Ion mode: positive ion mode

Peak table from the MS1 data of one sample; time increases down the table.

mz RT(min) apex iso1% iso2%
993.122 6.31 8.5e3 43 -
760.928 6.31 5.0e3 86 -
792.425 6.31 4.3e3 - -
990.122 6.31 3.9e3 - -
982.133 6.31 3.4e3 - -
259.658 6.31 1.5e4 44 -
269.643 6.31 1.5e4 28 -
500.849 6.31 1.4e4 - -
482.736 6.31 1.0e4 36 -
647.435 6.31 6.4e3 33 -
685.394 6.31 5.3e3 30 -
336.219 6.31 5.1e3 - -
390.337 6.31 4.9e3 - -
552.267 6.31 3.9e3 - -
754.988 6.32 2.7e4 93 -
267.943 6.32 2.3e4 - -
991.996 6.32 1.8e4 - -
502.104 6.32 1.5e4 - -
177.957 6.32 1.3e4 - -
517.312 6.32 1.2e4 32 -
534.789 6.32 1.1e4 33 16
499.531 6.32 1.1e4 - -
342.336 6.32 8.4e3 24 -
771.965 6.32 7.8e3 81 -
564.772 6.32 7.6e3 - -
521.638 6.32 5.9e3 61 -
926.517 6.32 5.0e3 39 -
291.617 6.32 4.7e3 32 -
298.143 6.32 4.4e3 - -
567.265 6.32 4.2e3 - -
159.945 6.32 4.0e3 - -
730.404 6.32 3.6e3 77 -
136.930 6.32 3.3e3 - -
500.986 6.32 3.3e3 - -
140.542 6.32 3.3e3 - -
280.170 6.32 3.0e4 - -
356.528 6.32 2.9e4 49 -
289.177 6.32 1.7e4 43 -
997.678 6.32 1.6e4 41 13
522.796 6.32 1.6e4 17 -
595.260 6.32 1.4e4 26 -
525.300 6.32 1.3e4 42 -
565.783 6.32 1.1e4 15 -
269.160 6.32 1.0e4 - -
297.147 6.32 9.9e3 36 -
557.288 6.32 9.4e3 - -
351.202 6.32 8.8e3 60 -
277.665 6.32 6.5e3 - -
796.974 6.32 6.2e3 - -
485.776 6.32 6.0e3 - -
566.293 6.32 5.7e3 - -
268.318 6.32 4.3e3 - -
319.607 6.32 3.7e3 36 -
148.532 6.32 3.7e3 - -
314.030 6.32 3.4e3 - -
564.315 6.33 2.7e4 28 -
301.633 6.33 1.7e4 42 -
797.478 6.33 1.6e4 75 -
475.216 6.33 1.3e4 - -
805.468 6.33 1.2e4 88 -
602.274 6.33 8.9e3 - -
374.187 6.33 8.4e3 44 -
788.983 6.33 8.3e3 103 -
543.274 6.33 7.7e3 53 -
603.410 6.33 7.6e3 - -
641.367 6.33 6.1e3 35 -
296.055 6.33 4.0e3 - -
620.691 6.33 3.9e3 - -
295.641 6.33 3.4e3 - -
783.961 6.33 3.2e3 109 -
557.798 6.33 1.3e4 47 -
318.614 6.33 9.6e3 29 -
326.111 6.33 5.9e3 - -
664.245 6.33 5.4e3 - -
521.790 6.33 4.6e3 - -
290.177 6.33 4.4e3 - -
570.264 6.33 3.8e3 - -
533.786 6.33 3.5e3 - -
296.624 6.33 3.5e3 - -
502.347 6.34 2.0e4 - -
598.277 6.34 1.2e4 19 -
450.357 6.34 1.1e4 30 -
318.118 6.34 8.1e3 - -
775.986 6.34 7.0e3 80 -
519.558 6.34 4.9e3 - -
528.320 6.34 2.1e4 48 -
559.382 6.34 1.4e4 - -
337.273 6.34 8.8e3 24 -
586.304 6.34 8.2e3 32 -
665.258 6.34 5.1e3 32 -
619.263 6.34 4.5e3 - -
603.297 6.35 2.3e4 19 -
576.655 6.35 1.1e4 - -
522.589 6.35 6.9e3 - -
618.247 6.35 6.3e3 - -
606.308 6.36 1.0e4 30 -
547.234 6.36 5.2e3 26 -
322.632 6.36 4.9e3 42 -
272.666 6.36 4.6e3 - -
531.268 6.36 4.1e3 - -
532.618 6.36 1.6e4 - -
365.134 6.36 1.2e4 22 -
553.312 6.36 9.4e3 24 -
560.409 6.36 6.0e3 25 -
399.249 6.37 2.2e4 - -
516.385 6.37 8.8e3 27 -
488.583 6.37 8.2e3 - -
509.286 6.37 9.4e3 28 -
437.204 6.37 5.5e3 - -
546.363 6.37 3.8e3 - -
118.064 6.38 1.4e4 - -
315.180 6.38 5.1e3 - -
449.506 6.38 3.2e3 - -
97.990 6.38 2.8e4 - -
472.360 6.38 1.4e4 24 -
255.945 6.38 1.2e4 - -
428.333 6.38 1.2e4 25 -
128.019 6.38 8.5e3 - -
239.966 6.38 8.3e3 - -
465.259 6.38 7.6e3 21 -
272.933 6.38 6.5e3 - -
282.903 6.38 4.1e3 - -
383.278 6.39 2.9e4 19 -
112.977 6.39 8.1e3 - -
356.278 6.39 6.9e3 19 -
405.467 6.39 6.8e3 - -
198.939 6.39 5.0e3 19 -
184.984 6.39 4.8e3 - -
225.911 6.39 4.2e3 23 -
231.907 6.39 4.1e3 - -
327.248 6.39 4.1e3 - -
185.114 6.39 3.7e3 - -
142.976 6.39 1.8e4 - -
143.995 6.39 1.8e4 - -
317.206 6.39 1.8e4 20 -
271.154 6.39 9.1e3 - -
384.289 6.39 6.3e3 - -
377.207 6.39 3.9e3 26 -
151.035 6.39 3.7e3 - -
124.086 6.40 2.6e4 - -
84.959 6.40 2.0e4 - -
255.942 6.40 1.2e4 - -
167.011 6.40 1.2e4 - -
110.007 6.40 8.8e3 - -
232.927 6.40 5.7e3 - -
399.767 6.40 4.3e3 - -
160.986 6.40 3.5e3 - -
61.007 6.40 5.9e3 - -
435.308 6.41 7.1e3 50 -
400.701 6.42 9.9e3 - -
430.276 6.42 6.5e3 25 -
134.116 6.42 5.8e3 - -
408.292 6.43 1.3e4 26 8
363.248 6.43 5.3e3 - -
507.298 6.43 3.8e3 - -
316.229 6.43 4.3e3 - -
258.130 6.43 3.3e3 - -
287.609 6.44 5.4e3 - -
587.163 6.44 5.4e3 27 -
548.281 6.44 4.4e3 - -
603.230 6.44 4.1e3 - -
310.607 6.44 3.2e3 - -
536.228 6.44 1.8e4 34 47
725.556 6.44 1.7e4 31 -
782.565 6.44 1.6e4 35 -
518.757 6.44 1.4e4 13 -
301.608 6.44 1.3e4 28 -
278.604 6.44 1.3e4 - -
581.250 6.44 9.7e3 20 -
586.242 6.44 8.5e3 - -
808.582 6.44 8.1e3 44 -
564.260 6.44 7.8e3 44 -
780.552 6.44 6.4e3 43 -
527.240 6.44 5.9e3 40 -
579.227 6.44 5.0e3 - -
810.598 6.44 4.9e3 51 -
648.212 6.44 4.6e3 46 -
293.618 6.44 3.7e3 - -
516.237 6.44 3.7e3 - -
308.294 6.45 2.5e4 18 -
498.233 6.45 2.5e4 - -
251.642 6.45 2.5e4 20 -
959.608 6.45 2.5e4 45 -
457.203 6.45 2.0e4 19 -
491.292 6.45 1.2e4 55 -
481.930 6.45 1.2e4 - -
502.517 6.45 1.1e4 - -
981.583 6.45 9.3e3 60 -
419.252 6.45 8.5e3 - -
757.906 6.45 8.3e3 42 -
510.768 6.45 6.2e3 53 -
462.518 6.45 5.9e3 - -
525.737 6.45 3.8e3 - -
261.626 6.45 3.7e3 - -
954.517 6.45 3.7e3 - -
265.253 6.45 3.7e3 - -
269.616 6.45 3.4e3 - -
936.506 6.45 3.2e3 44 -
629.314 6.45 1.6e4 26 -
435.218 6.45 1.3e4 17 -
440.525 6.45 9.9e3 - -
470.385 6.45 7.9e3 - -
539.279 6.45 7.5e3 54 -
240.137 6.45 6.2e3 - -
778.928 6.45 4.6e3 80 -
498.760 6.45 3.3e3 - -
422.303 6.46 2.2e4 - -
528.363 6.46 1.3e4 20 -
512.316 6.46 8.7e3 71 -
397.271 6.46 6.8e3 25 -
322.630 6.46 1.1e4 33 -
623.298 6.46 7.6e3 - -
314.643 6.46 4.7e3 41 -
644.264 6.46 4.0e3 - -
489.767 6.46 3.9e3 77 -
917.598 6.47 2.0e4 41 24
497.249 6.47 1.9e4 44 -
470.287 6.47 1.1e4 57 -
912.506 6.47 4.0e3 - -
738.940 6.47 3.6e3 73 -
524.007 6.47 2.5e4 - -
272.666 6.47 2.1e4 41 -
508.286 6.47 9.8e3 35 -
289.658 6.47 9.7e3 27 -
939.571 6.47 7.5e3 58 -
715.896 6.47 6.8e3 78 -
590.330 6.47 5.6e3 38 -
894.491 6.47 3.8e3 48 -
290.640 6.47 3.8e3 44 -
364.259 6.48 1.9e4 17 -
491.310 6.48 1.8e4 59 -
184.072 6.48 1.1e4 - -
981.613 6.48 5.0e3 - -
282.652 6.48 4.7e3 - -
475.411 6.48 4.0e3 - -
268.127 6.48 3.9e3 - -
506.785 6.48 3.7e3 - -
770.964 6.48 3.5e3 91 -
271.650 6.48 3.4e3 - -
482.585 6.48 3.0e4 - -
417.236 6.48 3.0e4 18 -
284.295 6.48 2.7e4 20 -
439.940 6.48 2.6e4 - -
717.945 6.48 1.9e4 76 -
438.888 6.48 1.5e4 - -
876.588 6.48 1.3e4 33 -
247.630 6.48 1.1e4 22 -
251.149 6.48 1.1e4 - -
460.500 6.48 1.0e4 - -
736.919 6.48 1.0e4 79 -
870.493 6.48 9.4e3 41 -
230.638 6.48 9.3e3 44 -
449.784 6.48 9.1e3 22 -
468.256 6.48 8.9e3 58 -
521.329 6.48 8.8e3 51 -
395.255 6.48 8.1e3 23 -
518.774 6.48 7.6e3 22 -
510.287 6.48 6.8e3 65 -
477.778 6.48 5.7e3 - -
442.535 6.48 5.2e3 - -
542.328 6.48 5.1e3 - -
931.507 6.48 4.9e3 56 63
660.532 6.48 4.5e3 - -
415.191 6.48 4.3e3 - -
852.477 6.48 4.2e3 47 -
956.063 6.48 4.0e3 - -
716.910 6.48 3.4e3 - -
474.229 6.49 2.2e4 - -
479.301 6.49 2.0e4 43 -
494.218 6.49 1.4e4 38 47
476.747 6.49 1.3e4 - -
897.559 6.49 1.1e4 55 29
694.891 6.49 9.5e3 67 -
451.213 6.49 7.4e3 - -
177.957 6.49 7.1e3 - -
728.935 6.49 5.3e3 86 -
240.622 6.49 4.3e3 - -
528.256 6.49 3.6e3 - -
675.915 6.49 3.5e3 - -
257.601 6.49 1.1e4 - -
935.514 6.49 4.3e3 - -
345.166 6.49 3.6e3 - -
483.724 6.49 3.4e3 40 -
506.274 6.50 1.7e4 41 -
566.315 6.50 6.5e3 21 -
537.218 6.50 4.6e3 - -
445.271 6.50 3.6e3 - -
539.240 6.50 1.3e4 21 -
426.731 6.50 9.1e3 - -
372.347 6.50 7.0e3 23 -
544.232 6.50 6.9e3 - -
471.328 6.50 5.2e3 - -
231.910 6.51 8.3e3 - -
513.280 6.52 9.2e3 - -
503.327 6.52 8.6e3 - -
564.298 6.52 4.2e3 29 -
572.371 6.52 1.5e4 27 -
448.340 6.52 1.4e4 - -
594.354 6.52 7.4e3 33 -
389.265 6.52 4.2e3 - -
327.290 6.52 3.6e3 - -
548.375 6.52 3.3e3 - -
421.233 6.53 3.3e3 - -
258.130 6.53 3.3e3 - -
518.257 6.53 1.7e4 - -
445.334 6.53 4.5e3 - -
363.319 6.54 4.4e3 - -
300.991 6.54 7.9e3 19 14
562.244 6.55 3.6e3 - -
524.297 6.55 1.7e4 - -
406.272 6.55 9.8e3 17 -
472.366 6.55 3.4e3 - -
361.234 6.56 2.2e4 - -
468.309 6.56 1.3e4 23 -
399.177 6.56 8.1e3 - -
301.140 6.56 6.4e3 17 -
139.017 6.56 4.0e3 - -
508.303 6.56 4.7e3 42 -
371.100 6.56 3.4e3 34 30
411.094 6.57 2.0e4 33 19
142.976 6.57 1.7e4 - -
143.996 6.57 1.6e4 - -
255.945 6.57 1.0e4 - -
128.019 6.57 8.4e3 - -
272.933 6.57 5.5e3 - -
160.986 6.57 3.2e3 - -
167.011 6.58 1.1e4 - -
97.990 6.58 2.4e4 - -
239.966 6.58 7.3e3 - -
184.002 6.58 7.3e3 - -
274.656 6.58 6.3e3 29 -
82.015 6.58 3.2e3 - -
125.083 6.59 3.4e3 - -
461.231 6.61 5.2e3 - -
252.643 6.61 7.7e3 30 -
283.261 6.61 3.6e3 - -
506.326 6.62 1.9e4 26 -
824.538 6.62 3.7e3 40 -
522.236 6.62 3.4e3 32 -
342.336 6.62 2.8e4 20 -
489.361 6.62 6.1e3 - -
428.335 6.62 3.5e3 36 -
452.374 6.63 2.1e4 25 6
292.300 6.63 1.2e4 20 -
243.644 6.63 7.5e3 38 -
483.287 6.63 7.4e3 55 -
565.255 6.63 6.5e3 21 -
570.246 6.63 4.9e3 - -
310.309 6.63 3.6e3 26 -
530.359 6.63 3.0e4 22 -
464.703 6.63 1.4e4 - -
482.234 6.63 1.2e4 - -
326.378 6.63 9.7e3 21 -
243.647 6.63 7.5e3 28 -
270.609 6.63 7.3e3 - -
520.235 6.63 6.2e3 42 -
441.207 6.63 5.4e3 21 -
505.319 6.63 3.8e3 50 -
315.642 6.63 3.3e3 33 -
273.667 6.64 2.4e4 28 -
570.353 6.64 1.7e4 25 -
443.246 6.64 7.2e3 - -
625.393 6.64 6.4e3 35 -
592.330 6.64 5.2e3 32 -
898.605 6.64 4.8e3 49 -
632.219 6.64 3.8e3 - -
854.581 6.64 1.1e4 42 13
506.359 6.65 1.1e4 - -
293.662 6.65 1.1e4 34 -
490.290 6.65 1.3e4 19 -
463.213 6.65 4.7e3 - -
810.558 6.66 1.8e4 38 12
450.296 6.66 1.4e4 20 -
253.633 6.66 1.1e4 24 -
414.357 6.67 2.0e4 23 8
736.484 6.67 8.0e3 34 -
440.409 6.67 7.0e3 27 -
217.104 6.67 5.2e3 - -
815.513 6.67 3.2e3 43 -
274.656 6.68 2.9e4 26 -
316.632 6.68 5.0e3 - -
283.661 6.68 4.0e3 - -
297.240 6.68 3.4e3 - -
766.529 6.68 2.8e4 36 11
594.305 6.68 1.0e4 30 -
510.585 6.68 5.3e3 - -
771.488 6.68 4.7e3 40 -
273.914 6.69 3.7e3 - -
692.458 6.70 7.8e3 35 -
309.279 6.70 7.0e3 - -
727.458 6.70 6.1e3 37 -
267.250 6.70 3.6e3 - -
350.325 6.71 2.3e4 20 -
349.295 6.71 1.8e4 - -
151.096 6.71 9.0e3 - -
394.350 6.71 4.2e3 - -
311.276 6.71 3.6e3 - -
343.223 6.72 8.7e3 21 -
389.221 6.72 4.3e3 28 -
345.194 6.72 3.7e3 - -
